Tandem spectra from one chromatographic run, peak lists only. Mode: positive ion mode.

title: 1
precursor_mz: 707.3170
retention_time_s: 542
mz: [365.137,366.141,439.198,663.453,327.081,664.451,383.138,384.135,607.383,440.208]
intensity: [100,36,20,13,9,6,5,5,5,5]

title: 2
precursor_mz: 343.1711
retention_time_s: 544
mz: [163.075,105.033,164.078,165.081,79.075,107.042,104.033,106.032,148.038,149.133]
intensity: [100,37,18,6,4,4,3,3,3,3]

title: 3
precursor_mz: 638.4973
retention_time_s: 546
mz: [635.490,635.988,636.490,173.151,626.974,174.163,231.192,115.110,133.099,365.134]
intensity: [100,78,29,19,15,14,13,12,11,10]

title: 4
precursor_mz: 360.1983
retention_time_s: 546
mz: [163.075,105.033,164.080,106.036,165.082,107.039,161.024,100.980,111.952,129.989]
intensity: [100,25,11,5,2,2,2,2,2,2]

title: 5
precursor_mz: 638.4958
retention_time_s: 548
mz: [635.489,635.990,636.492,626.977,636.986,173.153,627.479,627.974,115.112,629.458]
intensity: [100,95,57,32,29,26,22,17,17,16]

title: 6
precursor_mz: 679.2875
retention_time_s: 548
mz: [365.136,337.103,366.138,338.105,663.450,367.139,383.141,663.607,91.056,260.250]
intensity: [100,40,32,11,9,6,3,3,3,3]

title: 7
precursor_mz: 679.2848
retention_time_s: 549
mz: [365.136,337.104,366.140,338.108,663.449,367.134,339.108,664.468,300.948,387.299]
intensity: [100,74,30,11,8,7,5,4,3,3]

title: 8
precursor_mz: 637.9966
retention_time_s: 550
mz: [635.989,635.485,636.494,626.981,627.480,173.154,231.199,115.113,628.468,233.177]
intensity: [100,98,54,25,14,13,12,11,10,9]

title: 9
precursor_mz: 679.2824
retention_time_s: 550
mz: [365.135,337.104,366.138,338.105,367.144,339.109,241.221,663.462,269.721,368.143]
intensity: [100,38,18,7,7,4,3,3,3,3]

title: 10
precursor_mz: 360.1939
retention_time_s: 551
mz: [163.076,105.034,164.077,107.967,106.037,92.080,140.122,162.863,163.028,246.156]
intensity: [100,23,11,3,2,2,1,1,1,1]

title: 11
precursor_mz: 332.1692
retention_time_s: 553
mz: [149.060,105.035,150.065,279.194,251.198,168.148,186.893,107.966,295.189,278.185]
intensity: [100,16,13,4,4,3,3,3,3,3]

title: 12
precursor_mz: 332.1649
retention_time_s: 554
mz: [149.059,150.062,105.034,106.036,167.069,179.079,107.964,144.813,184.884,317.305]
intensity: [100,20,18,9,4,4,4,4,4,4]

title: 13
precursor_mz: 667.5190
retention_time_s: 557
mz: [664.513,665.011,665.510,173.152,365.138,117.089,656.499,656.000,115.109,214.155]
intensity: [100,88,74,32,27,23,22,21,20,18]

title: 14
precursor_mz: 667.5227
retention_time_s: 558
mz: [664.509,665.011,665.513,655.992,666.010,173.152,117.089,658.965,656.505,353.079]
intensity: [100,83,22,18,15,13,11,9,9,8]

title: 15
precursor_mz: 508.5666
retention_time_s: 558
mz: [256.264,465.379,284.302,285.314,155.816,146.094,251.208,213.812,111.117,116.109]
intensity: [100,91,89,72,52,50,50,43,41,41]

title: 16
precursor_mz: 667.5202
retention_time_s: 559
mz: [664.509,665.012,665.512,666.011,173.154,656.503,655.992,115.111,353.078,117.094]
intensity: [100,82,53,30,28,12,11,10,10,9]

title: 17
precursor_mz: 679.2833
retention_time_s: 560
mz: [365.136,337.104,366.139,338.108,367.142,255.232,339.108,283.261,677.461,676.593]
intensity: [100,42,22,11,4,3,2,2,2,1]

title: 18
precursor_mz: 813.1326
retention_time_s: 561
mz: [810.110,809.611,810.616,173.152,499.341,811.111,811.617,115.111,231.196,559.375]
intensity: [100,47,35,23,20,19,16,14,13,11]

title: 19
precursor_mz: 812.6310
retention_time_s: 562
mz: [810.116,809.613,810.621,811.126,231.196,298.741,173.151,283.266,284.263,289.232]
intensity: [100,63,51,20,13,11,11,10,10,9]

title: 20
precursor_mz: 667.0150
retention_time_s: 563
mz: [665.009,664.510,665.514,655.997,173.153,117.092,174.160,657.498,656.490,243.170]
intensity: [100,94,49,22,15,15,10,10,10,8]

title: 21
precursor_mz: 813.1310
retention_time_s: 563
mz: [810.110,809.608,810.618,811.111,365.134,809.690,283.268,233.176,173.151,203.164]
intensity: [100,95,89,54,45,29,26,24,23,20]

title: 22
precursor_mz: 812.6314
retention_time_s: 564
mz: [365.135,810.116,809.610,810.613,366.138,173.153,811.106,115.111,367.137,117.094]
intensity: [100,86,61,54,34,25,20,12,10,9]

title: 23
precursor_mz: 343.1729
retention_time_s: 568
mz: [163.075,105.033,164.079,175.954,174.081,295.137,173.101,340.396,327.174,311.223]
intensity: [100,53,28,8,6,6,6,6,5,5]

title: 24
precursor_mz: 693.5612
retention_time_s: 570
mz: [173.152,117.092,685.525,115.112,255.228,283.271,175.135,309.278,231.194,281.246]
intensity: [100,92,73,62,57,54,51,50,43,43]

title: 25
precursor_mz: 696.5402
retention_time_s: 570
mz: [694.031,693.529,694.539,685.519,695.030,381.108,692.559,175.130,309.279,685.030]
intensity: [100,90,54,21,20,16,13,13,13,13]

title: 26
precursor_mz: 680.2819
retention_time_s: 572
mz: [365.135,337.104,366.139,338.106,367.138,663.449,676.599,439.202,309.218,365.224]
intensity: [100,58,31,12,6,4,3,3,3,2]

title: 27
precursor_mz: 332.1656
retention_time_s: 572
mz: [149.059,105.034,150.064,267.154,221.977,297.207,209.116,125.056,184.887,315.123]
intensity: [100,36,13,5,4,4,4,3,3,3]

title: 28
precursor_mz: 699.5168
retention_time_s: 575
mz: [696.509,696.010,697.010,214.152,309.278,697.508,698.014,695.513,115.112,163.075]
intensity: [100,93,58,12,11,11,10,10,9,8]

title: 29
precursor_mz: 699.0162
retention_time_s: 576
mz: [696.507,696.009,697.010,697.512,173.149,115.110,695.040,687.489,697.154,371.249]
intensity: [100,93,67,37,11,10,8,8,7,7]

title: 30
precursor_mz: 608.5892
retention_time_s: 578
mz: [590.551,572.540,591.557,262.252,280.264,573.543,263.251,592.555,337.111,283.256]
intensity: [100,60,58,46,26,21,18,16,12,12]

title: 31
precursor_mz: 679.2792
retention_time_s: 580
mz: [365.136,337.105,366.140,338.108,367.142,339.106,676.602,368.141,125.100,283.269]
intensity: [100,53,27,6,5,3,3,2,2,2]

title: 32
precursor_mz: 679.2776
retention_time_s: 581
mz: [365.135,337.104,366.138,338.107,283.266,339.109,663.456,367.139,116.088,369.279]
intensity: [100,54,20,17,4,4,3,3,2,2]

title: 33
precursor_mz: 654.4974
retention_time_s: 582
mz: [337.104,338.108,281.247,339.111,309.279,651.988,652.496,133.083,307.270,651.490]
intensity: [100,63,15,15,13,11,10,7,7,6]

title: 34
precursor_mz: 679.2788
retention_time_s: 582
mz: [365.135,337.104,366.141,338.107,367.140,283.262,593.911,339.109,265.184,664.453]
intensity: [100,60,37,23,4,4,3,3,3,3]

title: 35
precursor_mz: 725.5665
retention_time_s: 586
mz: [723.051,722.550,723.552,724.054,175.133,381.107,173.155,337.098,115.110,716.516]
intensity: [100,86,45,24,13,13,12,12,11,10]

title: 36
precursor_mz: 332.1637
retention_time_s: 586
mz: [149.059,105.034,150.062,106.036,213.145,129.983,224.899,228.996,262.108,295.267]
intensity: [100,23,12,8,3,2,2,2,2,2]

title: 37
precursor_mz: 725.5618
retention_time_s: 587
mz: [723.052,722.550,723.557,724.055,173.153,381.109,714.036,717.009,714.542,115.113]
intensity: [100,86,56,26,14,11,8,7,7,7]

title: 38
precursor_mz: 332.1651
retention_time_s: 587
mz: [149.060,105.034,150.062,151.064,129.986,295.229,185.886,203.785,308.907]
intensity: [100,18,16,4,3,3,2,2,2]

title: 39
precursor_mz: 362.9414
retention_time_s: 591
mz: [163.075,105.035,164.078,243.103,158.966,106.038,107.974,361.287,226.955,90.976]
intensity: [100,58,39,34,29,14,12,11,10,10]

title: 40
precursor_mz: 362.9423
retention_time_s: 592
mz: [163.075,164.078,105.033,226.953,243.099,158.965,217.084,165.082,179.088,294.294]
intensity: [100,54,35,18,15,12,11,10,10,10]

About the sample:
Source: Homo sapiens
Mass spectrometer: maXis
This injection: material: skin swab
Project: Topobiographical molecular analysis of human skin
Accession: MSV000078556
